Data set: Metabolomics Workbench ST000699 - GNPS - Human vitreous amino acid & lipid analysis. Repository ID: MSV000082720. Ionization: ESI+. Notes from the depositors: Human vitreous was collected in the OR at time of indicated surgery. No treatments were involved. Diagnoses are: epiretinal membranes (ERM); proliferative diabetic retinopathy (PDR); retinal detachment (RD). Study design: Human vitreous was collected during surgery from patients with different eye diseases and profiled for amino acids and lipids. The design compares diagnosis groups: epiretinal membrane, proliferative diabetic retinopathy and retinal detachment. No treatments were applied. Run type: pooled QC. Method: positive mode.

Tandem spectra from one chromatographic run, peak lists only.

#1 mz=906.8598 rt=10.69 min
m/z;Height
576.5099;42
577.5164;48
601.5197;46
602.5204;111
603.5281;335
604.5362;632
605.5375;925
606.5464;999
607.5524;721
608.5620;295
609.5682;174
632.5683;84
633.5754;55
889.8041;142

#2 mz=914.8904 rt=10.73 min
m/z;Height
264.2669;200
593.5523;700
601.5213;243
605.5404;125
613.5183;227
614.6130;166
615.5330;413
617.5527;135
627.5344;201
630.6147;656
632.6354;999
896.8782;595
907.7821;135
914.8918;631

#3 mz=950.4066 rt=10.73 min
m/z;Height
612.8951;25
613.8901;229
644.9397;50
645.9474;464
646.9504;53
950.4080;999

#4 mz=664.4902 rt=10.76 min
m/z;Height
217.1919;54
369.3490;999
608.3988;451
647.5458;326
647.5636;93

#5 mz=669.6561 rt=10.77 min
m/z;Height
369.3518;245
370.3549;811
371.3585;999
372.3611;463

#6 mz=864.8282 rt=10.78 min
m/z;Height
551.4993;148
563.5022;281
565.5156;906
577.5161;771
579.5317;125
591.5336;999
605.5499;128

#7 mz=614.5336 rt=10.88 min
m/z;Height
88.1132;999
116.1487;92
281.0137;263
341.3013;79
369.3484;110
415.2370;58
453.4208;122
563.3457;182
579.3804;206
579.5044;69
579.5331;101
597.3934;87
597.4476;140
614.5388;764

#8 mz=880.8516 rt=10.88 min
m/z;Height
551.5026;149
577.5178;207
578.5224;605
579.5292;999
580.5372;622
581.5402;615
605.5490;196
606.5538;585
607.5598;998

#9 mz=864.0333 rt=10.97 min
m/z;Height
563.5383;544
564.5434;959
577.5207;124
578.5257;160
589.5550;433
590.5562;999
604.5287;57
846.8016;394

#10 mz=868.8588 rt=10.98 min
m/z;Height
579.5336;266
580.5385;904
581.5416;999

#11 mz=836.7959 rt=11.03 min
m/z;Height
535.5079;42
537.5226;614
551.5078;49
563.5382;999
565.5585;63
577.5166;150
591.5744;41
819.7780;175
836.8033;645

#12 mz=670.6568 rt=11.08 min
m/z;Height
369.3525;361
370.3545;999
371.3575;711

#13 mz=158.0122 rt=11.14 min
m/z;Height
54.9892;78
56.9678;146
98.9767;999
116.9861;67
158.0121;263

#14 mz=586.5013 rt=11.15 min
m/z;Height
88.1131;437
102.1282;21
327.2568;61
355.2867;29
383.3067;30
425.3505;32
425.3662;82
526.2083;47
551.5002;73
586.4989;999

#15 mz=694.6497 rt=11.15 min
m/z;Height
369.3515;333
579.5330;999
694.6432;137

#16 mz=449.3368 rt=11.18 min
m/z;Height
59.0631;792
186.1553;64
198.9559;67
449.3361;999

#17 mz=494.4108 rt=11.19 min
m/z;Height
102.1286;999
103.1303;309
104.1358;90
328.2510;41
494.4040;409

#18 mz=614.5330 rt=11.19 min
m/z;Height
88.1138;728
102.1294;60
281.0142;162
299.0209;56
313.2703;200
425.3523;200
453.4059;115
563.3348;102
579.3671;181
579.4045;78
579.5217;104
579.5471;139
597.3651;132
614.5357;999

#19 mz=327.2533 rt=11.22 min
m/z;Height
57.0720;111
88.1119;30
127.1113;158
152.0580;39
224.9775;477
251.0038;30
266.9914;693
327.2575;999

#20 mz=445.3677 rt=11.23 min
m/z;Height
102.1273;37
165.0950;23
185.1178;124
220.9694;217
307.2988;32
367.9366;70
369.3497;105
427.3615;38
445.3741;999

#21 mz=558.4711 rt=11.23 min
m/z;Height
88.1129;999
355.2809;287
369.2616;66
369.2745;50
383.3209;132
397.2977;172
425.3725;71
558.4761;493

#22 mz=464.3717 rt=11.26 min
m/z;Height
74.0987;999
88.1125;288
149.0213;357
447.0996;247
447.1295;247
464.3656;630

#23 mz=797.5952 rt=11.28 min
m/z;Height
229.1932;53
309.2081;46
369.2344;189
369.3540;999
387.2343;41
737.4302;100
737.5422;81
737.5626;172
737.5875;570
746.5226;43
748.5322;58
755.5908;285
797.6048;387

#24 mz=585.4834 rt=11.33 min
m/z;Height
59.0638;263
525.2178;33
585.4845;999

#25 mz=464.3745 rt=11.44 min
m/z;Height
74.0978;999
88.1137;116
149.0249;199
171.1340;96
223.0619;76
341.0189;260
343.0331;136
429.0897;245
429.3792;140
431.0822;129
447.1186;71
447.1285;262
447.3458;119
464.3686;813

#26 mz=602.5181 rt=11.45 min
m/z;Height
88.1126;526
102.1260;25
103.1327;22
328.2530;51
329.2582;50
412.3453;22
413.3507;32
427.3086;45
441.3852;40
483.3780;36
537.2518;29
602.5197;999

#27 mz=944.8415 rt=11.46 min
m/z;Height
369.3485;35
623.5719;33
645.6197;136
647.5759;810
671.6237;46
944.8466;999

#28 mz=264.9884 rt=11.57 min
m/z;Height
104.9948;103
127.9563;52
145.0126;71
149.0655;62
163.9635;108
163.9730;221
163.9981;86
196.9670;94
204.9463;361
205.0345;120
205.1133;156
222.9735;904
223.9740;421
264.9889;999

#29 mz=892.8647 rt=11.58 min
m/z;Height
369.3533;88
575.3917;84
577.5159;151
591.3674;96
593.5875;516
619.5986;619
621.6112;101
647.6302;160
827.6615;370
845.6650;373
857.7079;509
875.7151;197
875.8322;107
892.8605;999

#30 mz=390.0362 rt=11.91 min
m/z;Height
201.1491;276
229.1490;123
229.1826;175
266.9978;48
271.9394;142
294.9207;59
304.9837;112
346.0304;55
348.9850;111
349.0548;83
355.0642;93
355.2824;999
371.9024;86
373.3024;76
